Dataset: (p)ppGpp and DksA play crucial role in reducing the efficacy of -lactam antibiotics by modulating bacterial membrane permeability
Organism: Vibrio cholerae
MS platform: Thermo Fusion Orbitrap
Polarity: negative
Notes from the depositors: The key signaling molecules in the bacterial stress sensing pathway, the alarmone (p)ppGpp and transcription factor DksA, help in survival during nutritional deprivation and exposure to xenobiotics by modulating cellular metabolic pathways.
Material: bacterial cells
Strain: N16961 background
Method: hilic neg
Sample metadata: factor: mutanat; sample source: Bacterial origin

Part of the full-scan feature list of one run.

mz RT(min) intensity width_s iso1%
240.9524 4.10 5.5e3 28 -
298.7519 4.10 5.3e3 21 -
274.8666 4.10 5.1e3 16 -
312.7338 4.10 4.9e3 25 -
482.5595 4.13 2.4e4 37 -
185.0221 4.13 2.0e4 12 -
410.6242 4.13 1.5e4 37 -
466.5850 4.13 1.4e4 27 -
290.8406 4.13 1.2e4 37 -
276.8249 4.13 1.1e4 35 -
222.0304 4.13 1.0e4 44 -
187.0473 4.13 9.2e3 28 -
316.9950 4.13 9.1e3 28 -
292.8378 4.13 8.1e3 43 -
988.1082 4.13 7.7e3 25 -
314.7310 4.13 7.3e3 32 -
286.8537 4.13 7.1e3 32 -
361.7134 4.13 7.0e3 34 -
486.5541 4.13 6.9e3 37 -
634.4194 4.13 6.6e3 34 -
209.8535 4.13 6.1e3 34 -
524.5445 4.13 5.6e3 12 -
350.7965 4.13 5.0e3 12 -
766.3107 4.13 4.9e3 12 -
972.1343 4.13 4.9e3 27 -
336.6915 4.16 2.3e4 43 -
480.5622 4.16 2.2e4 39 -
492.2138 4.16 1.3e4 11 -
359.7160 4.16 1.3e4 34 -
558.4893 4.16 1.2e4 25 -
690.3807 4.16 1.2e4 28 -
262.7590 4.16 1.2e4 43 -
417.1014 4.16 1.1e4 18 -
554.4949 4.16 1.1e4 27 -
294.1793 4.16 1.0e4 105 -
115.9205 4.16 9.8e3 62 -
285.7834 4.16 8.9e3 37 -
704.3574 4.16 8.9e3 35 -
632.4220 4.16 8.6e3 28 -
478.5650 4.16 7.7e3 37 -
278.8221 4.16 7.7e3 43 -
357.7188 4.16 7.3e3 37 -
764.3137 4.16 5.7e3 12 -
279.0584 4.16 5.0e3 14 -
159.1025 4.16 4.9e3 64 -
124.0014 4.16 4.8e3 21 -
74.0246 4.19 1.9e4 12 -
484.5567 4.19 1.4e4 39 -
244.7875 4.19 1.1e4 44 -
616.4481 4.19 9.6e3 28 -
542.5152 4.19 8.6e3 37 -
672.4096 4.19 7.5e3 25 -
314.8850 4.19 6.0e3 32 -
269.0548 4.19 5.2e3 23 -
583.5111 4.19 5.1e3 18 -
600.4744 4.19 4.8e3 11 -
367.1360 4.22 2.8e4 9 -
116.0351 4.22 2.5e4 12 -
464.0150 4.22 1.6e4 27 -
556.4922 4.22 1.4e4 28 -
464.5878 4.22 1.2e4 30 -
219.9785 4.22 1.2e4 9 -
213.1245 4.22 7.9e3 44 -
114.9339 4.22 7.1e3 41 -
282.8090 4.22 6.0e3 27 -
366.7704 4.22 5.6e3 28 -
187.9418 4.22 5.3e3 14 -
276.8640 4.22 5.3e3 11 -
324.9137 4.22 5.1e3 19 -
384.8308 4.22 5.1e3 11 -
412.6213 4.22 5.1e3 28 -
239.0077 4.22 4.8e3 19 -
485.2732 4.25 2.3e4 12 -
159.0661 4.25 7.9e3 27 -
200.1738 4.25 6.8e3 18 -
686.3866 4.25 6.5e3 32 -
388.6584 4.25 6.0e3 32 -
302.7461 4.25 6.0e3 34 -
359.1251 4.25 5.6e3 7 -
188.9717 4.25 5.0e3 19 -
338.0187 4.28 1.3e4 18 -
216.9078 4.28 1.1e4 28 -
177.0920 4.28 1.0e4 181 -
165.0225 4.28 1.0e4 48 -
327.1128 4.28 9.3e3 28 -
560.4867 4.28 7.5e3 32 -
180.9489 4.28 5.9e3 9 -
364.7732 4.28 5.4e3 23 -
151.0400 4.28 5.0e3 32 -
204.0199 4.31 3.4e4 46 -
162.9779 4.31 9.8e3 25 -
538.5206 4.31 9.6e3 34 -
205.9709 4.31 6.6e3 11 -
178.9518 4.34 1.7e4 21 -
206.0170 4.34 1.2e4 43 -
156.0665 4.34 7.5e3 27 -
428.0384 4.34 5.1e3 25 -
248.0332 4.37 2.5e4 55 -
214.9600 4.37 1.0e4 27 -
277.0153 4.37 7.6e3 25 -
246.0749 4.37 7.0e3 30 -
421.1467 4.37 6.2e3 12 -
288.8927 4.37 5.2e3 16 -
387.2755 4.37 5.2e3 18 -
300.0090 4.40 1.6e4 57 -
616.7037 4.40 1.5e4 16 -
376.9346 4.40 1.5e4 18 -
450.8671 4.40 1.2e4 16 -
378.9317 4.40 1.0e4 18 -
127.0148 4.40 6.8e3 34 -
600.1564 4.40 6.8e3 19 -
108.0215 4.40 6.7e3 74 -
468.2475 4.40 5.0e3 46 -
748.5944 4.40 4.9e3 11 -
392.9085 4.43 4.7e4 16 -
468.8383 4.43 4.3e4 14 -
394.9056 4.43 3.7e4 16 -
542.7710 4.43 2.3e4 16 -
470.8355 4.43 2.0e4 14 -
540.7739 4.43 1.9e4 14 -
544.7681 4.43 1.9e4 16 -
452.8643 4.43 1.7e4 14 -
344.9686 4.43 1.7e4 9 -
618.7010 4.43 1.5e4 12 -
300.0857 4.43 1.4e4 39 -
526.7969 4.43 1.3e4 14 -
600.7296 4.43 1.3e4 12 -
396.9029 4.43 1.2e4 16 -
137.8918 4.43 1.2e4 35 -
152.9957 4.43 1.1e4 19 -
466.0121 4.43 1.1e4 28 -
524.7996 4.43 1.0e4 12 -
144.0453 4.43 9.8e3 67 -
692.6334 4.43 9.1e3 16 -
177.0040 4.43 7.6e3 18 -
676.6597 4.43 7.6e3 14 -
620.6984 4.43 7.3e3 9 -
546.7655 4.43 7.0e3 7 -
766.5661 4.43 6.8e3 12 -
398.1306 4.43 6.8e3 21 -
403.9247 4.43 6.3e3 16 -
329.9921 4.43 6.2e3 32 -
324.0943 4.43 6.1e3 34 -
405.9219 4.43 5.2e3 16 -
694.6308 4.43 4.9e3 12 -
466.8410 4.45 3.2e4 16 -
303.0020 4.45 2.8e4 18 -
132.0301 4.45 1.9e4 11 -
304.9990 4.45 1.1e4 16 -
614.7064 4.45 9.1e3 12 -
602.7271 4.45 8.9e3 14 -
676.9152 4.45 7.3e3 12 -
528.7943 4.45 7.1e3 12 -
674.6622 4.45 7.1e3 12 -
454.8616 4.45 7.0e3 11 -
678.9121 4.45 6.9e3 11 -
93.0344 4.45 6.6e3 117 -
313.0308 4.45 6.1e3 18 -
529.0498 4.48 2.7e4 12 13
343.0203 4.48 2.4e4 21 -
491.0940 4.48 2.3e4 14 -
329.0047 4.48 2.3e4 19 -
201.9679 4.48 2.2e4 9 -
602.9826 4.48 1.5e4 14 -
345.9949 4.48 1.3e4 18 -
185.9939 4.48 9.6e3 7 -
690.6359 4.48 8.3e3 14 -
598.7325 4.48 6.5e3 12 -
402.9374 4.48 6.0e3 9 -
419.9276 4.48 6.0e3 16 -
604.9796 4.48 5.6e3 12 -
349.1254 4.51 5.5e4 11 15
466.1333 4.51 3.8e4 16 16
135.0297 4.51 1.8e4 25 -
355.1090 4.51 1.4e4 37 -
336.0951 4.51 1.4e4 39 -
363.1199 4.51 1.3e4 20 -
173.0819 4.51 9.3e3 12 -
416.9532 4.51 7.8e3 18 -
166.0783 4.51 5.3e3 23 -
171.0063 4.51 5.2e3 16 -
147.0450 4.54 5.2e4 48 -
676.0005 4.54 2.0e4 14 -
751.9303 4.54 8.5e3 9 -
285.0828 4.54 7.4e3 39 -
327.0465 4.54 6.8e3 21 -
242.0519 4.54 6.4e3 27 -
602.0679 4.57 3.0e4 14 -
262.0489 4.57 2.8e4 51 -
677.9976 4.57 1.7e4 12 -
604.0647 4.57 1.1e4 12 -
528.1352 4.60 4.5e4 12 -
566.0910 4.60 1.6e4 11 -
447.1635 4.60 1.5e4 16 -
385.1619 4.60 1.4e4 37 -
100.0402 4.60 1.2e4 44 -
811.2268 4.60 8.4e3 7 -
232.0592 4.60 6.3e3 41 -
102.0276 4.60 6.2e3 48 -
485.1195 4.63 1.2e4 14 -
673.1745 4.63 8.7e3 9 -
383.0361 4.63 7.6e3 28 -
388.1113 4.63 6.0e3 25 -
305.0474 4.66 2.6e4 12 -
302.0070 4.66 1.5e4 57 -
257.0565 4.66 1.5e4 53 -
292.0498 4.66 6.1e3 18 -
180.0594 4.66 5.2e3 35 -
466.9298 4.66 4.8e3 12 -
288.1565 4.69 4.9e4 11 -
283.0689 4.69 3.5e4 9 -
217.1194 4.69 2.5e4 19 -
142.0508 4.69 1.6e4 62 -
324.1333 4.69 1.4e4 11 -
282.1399 4.69 1.1e4 25 -
244.1304 4.69 9.6e3 11 -
131.0842 4.69 9.5e3 27 -
678.0678 4.69 7.6e3 25 -
448.0490 4.69 6.8e3 30 -
256.0080 4.69 5.8e3 44 -
130.1055 4.69 5.6e3 19 -
225.0617 4.69 5.5e3 21 -
492.9455 4.69 5.4e3 28 -
130.0686 4.69 5.1e3 12 -
296.0988 4.69 4.9e3 11 -
503.1746 4.72 2.7e4 19 21
351.1775 4.72 2.5e4 19 -
451.1351 4.72 1.9e4 18 -
413.9757 4.72 1.7e4 35 -
133.0153 4.72 1.2e4 16 -
848.2682 4.72 8.8e3 23 -
263.0887 4.72 8.4e3 53 -
198.0748 4.72 7.8e3 46 -
140.0352 4.72 7.2e3 58 -
577.1073 4.72 7.0e3 18 -
310.1510 4.72 6.1e3 12 -
562.0004 4.72 5.4e3 11 -
228.0645 4.75 4.4e4 43 11
214.0488 4.75 3.5e4 44 -
350.0720 4.75 2.4e4 32 -
367.0492 4.75 1.8e4 30 -
413.1792 4.75 1.6e4 19 -
260.0604 4.75 1.2e4 53 -
188.0459 4.75 1.2e4 46 -
212.0905 4.75 1.1e4 41 -
539.1514 4.75 1.0e4 27 -
750.9970 4.75 9.1e3 25 -
628.1720 4.75 8.5e3 27 -
218.0332 4.75 8.4e3 30 -
136.8629 4.75 8.1e3 73 -
433.9443 4.75 7.9e3 30 -
280.8274 4.75 7.0e3 23 -
772.9976 4.75 5.9e3 23 -
381.0649 4.78 2.6e4 32 -
450.0073 4.78 1.7e4 30 -
687.0935 4.78 1.3e4 27 -
822.9509 4.78 9.5e3 27 -
462.1480 4.78 8.2e3 21 -
282.1289 4.78 7.8e3 18 -
282.0285 4.78 7.7e3 30 -
525.0679 4.78 7.6e3 21 -
996.1336 4.78 5.8e3 19 -
430.9532 4.78 5.7e3 23 -
329.0935 4.78 5.4e3 16 -
160.0614 4.81 2.1e4 16 -
679.0622 4.81 1.4e4 29 -
438.0670 4.81 1.2e4 9 -
285.0918 4.81 9.1e3 25 -
752.9948 4.81 7.9e3 27 -
537.9556 4.81 7.4e3 27 -
147.0297 4.81 7.1e3 21 -
99.0086 4.84 2.5e4 16 -
439.9784 4.84 2.5e4 32 -
400.1111 4.84 2.4e4 9 -
133.0153 4.84 1.2e4 7 -
368.0440 4.84 1.2e4 27 -
489.9055 4.84 1.1e4 34 -
659.1117 4.84 9.4e3 23 -
474.0437 4.84 9.2e3 11 -
455.9916 4.84 8.8e3 29 -
733.0447 4.84 7.8e3 25 -
190.9518 4.84 7.3e3 7 -
960.1757 4.84 5.4e3 14 -
213.1497 4.84 5.4e3 11 -
886.2238 4.84 5.3e3 19 -
216.0362 4.87 2.6e4 32 -
230.0671 4.87 1.6e4 18 -
449.9525 4.87 1.3e4 37 -
282.0398 4.87 9.5e3 18 -
587.1583 4.87 9.4e3 25 -
274.1412 4.87 8.5e3 7 -
149.0453 4.87 6.7e3 78 -
661.1086 4.87 6.7e3 21 -
360.0124 4.87 5.9e3 27 -
735.0236 4.87 4.8e3 14 -
164.8360 4.90 4.1e4 21 -
340.0431 4.90 3.6e4 32 13
321.0615 4.90 3.4e4 30 -
328.0900 4.90 3.2e4 29 -
898.8813 4.90 1.4e4 29 -
753.0126 4.90 1.4e4 30 -
415.9729 4.90 1.1e4 34 -
565.8355 4.90 6.1e3 25 -
136.8929 4.90 5.9e3 39 -
639.1089 4.93 5.7e4 29 21
677.0648 4.93 3.2e4 29 -
364.0876 4.93 3.1e4 30 19
431.9469 4.93 3.0e4 34 -
505.8794 4.93 3.0e4 37 -
625.1975 4.93 2.9e4 21 22
464.0229 4.93 2.6e4 29 -
713.0417 4.93 2.6e4 27 31
611.1817 4.93 2.5e4 27 26
382.0598 4.93 1.5e4 29 -
441.9758 4.93 1.2e4 32 -
701.1094 4.93 1.1e4 23 -
661.0910 4.93 1.0e4 27 -
234.1582 4.93 9.3e3 80 -
697.0676 4.93 8.8e3 23 -
958.1773 4.93 7.9e3 21 -
280.8319 4.93 7.7e3 21 -
424.0047 4.93 7.4e3 30 -
342.1056 4.93 6.9e3 25 -
513.9111 4.93 6.8e3 30 -
283.3457 4.93 6.7e3 21 -
283.3503 4.93 6.1e3 9 -
717.0366 4.93 5.6e3 19 -
749.0184 4.96 3.3e4 27 18
319.0584 4.96 1.6e4 30 -
453.9941 4.96 1.4e4 32 -
478.0386 4.96 1.1e4 28 -
282.1435 4.96 1.1e4 13 -
678.0858 4.96 1.1e4 25 -
679.0804 4.96 1.0e4 25 -
623.1350 4.96 1.0e4 25 -
896.8836 4.96 9.1e3 27 -
735.0415 4.96 6.7e3 25 -
527.9268 4.96 6.0e3 29 -
486.0239 4.96 6.0e3 11 -
882.9073 4.96 5.7e3 21 -
862.9043 4.96 5.3e3 19 -
438.0200 4.96 5.3e3 23 -
440.0739 4.96 4.9e3 13 -
465.9263 4.99 5.6e4 35 10
429.9497 4.99 3.9e4 34 -
274.0934 4.99 3.3e4 11 -
345.0802 4.99 3.2e4 43 -
541.8563 4.99 1.8e4 37 -
395.9881 4.99 1.7e4 34 -
543.8536 4.99 1.5e4 28 -
451.9495 4.99 1.4e4 30 -
824.9487 4.99 1.3e4 27 -
412.0911 4.99 1.3e4 30 -
539.8591 4.99 1.3e4 35 -
788.9716 4.99 1.2e4 29 -
577.8150 4.99 1.1e4 35 -
525.8821 4.99 1.1e4 12 -
414.0880 4.99 9.6e3 32 -
376.0198 4.99 9.5e3 39 -
613.7917 4.99 7.9e3 11 -
175.0724 4.99 7.6e3 37 -
826.9462 4.99 7.3e3 20 -
516.2677 4.99 7.3e3 11 -
563.8381 4.99 7.0e3 34 -
350.0510 4.99 6.7e3 14 -
378.0169 4.99 6.6e3 18 -
527.8793 4.99 6.5e3 12 -
488.0208 4.99 6.4e3 12 -
270.0847 4.99 6.3e3 21 -
523.8850 4.99 6.1e3 23 -
471.9182 4.99 6.0e3 21 -
974.8107 4.99 5.7e3 16 -
99.0450 4.99 5.6e3 60 -
344.1828 5.02 3.8e4 16 15
503.8823 5.02 2.9e4 35 -
686.1420 5.02 2.6e4 18 -
507.8768 5.02 1.5e4 35 -
487.9084 5.02 1.2e4 34 -
581.8095 5.02 8.8e3 34 -
468.1374 5.02 6.1e3 7 -
491.9029 5.02 5.2e3 29 -
899.8823 5.02 4.8e3 9 -
689.7213 5.05 1.4e4 14 -
579.8120 5.05 1.3e4 37 -
615.7891 5.05 1.1e4 44 -
691.7187 5.05 8.5e3 21 -
415.2201 5.05 6.8e3 27 -
271.0688 5.05 6.7e3 18 -
693.7158 5.05 6.2e3 16 -
601.8119 5.05 5.6e3 18 -
419.0128 5.05 5.3e3 43 -
599.8151 5.05 5.1e3 21 -
201.1245 5.07 2.1e4 7 -
204.0336 5.07 1.9e4 16 -
202.0722 5.07 1.6e4 23 -
223.0015 5.07 1.4e4 12 -
296.9341 5.07 1.1e4 9 -
187.1088 5.07 9.7e3 14 -
617.7862 5.07 7.7e3 43 -
92.0252 5.07 6.6e3 101 -
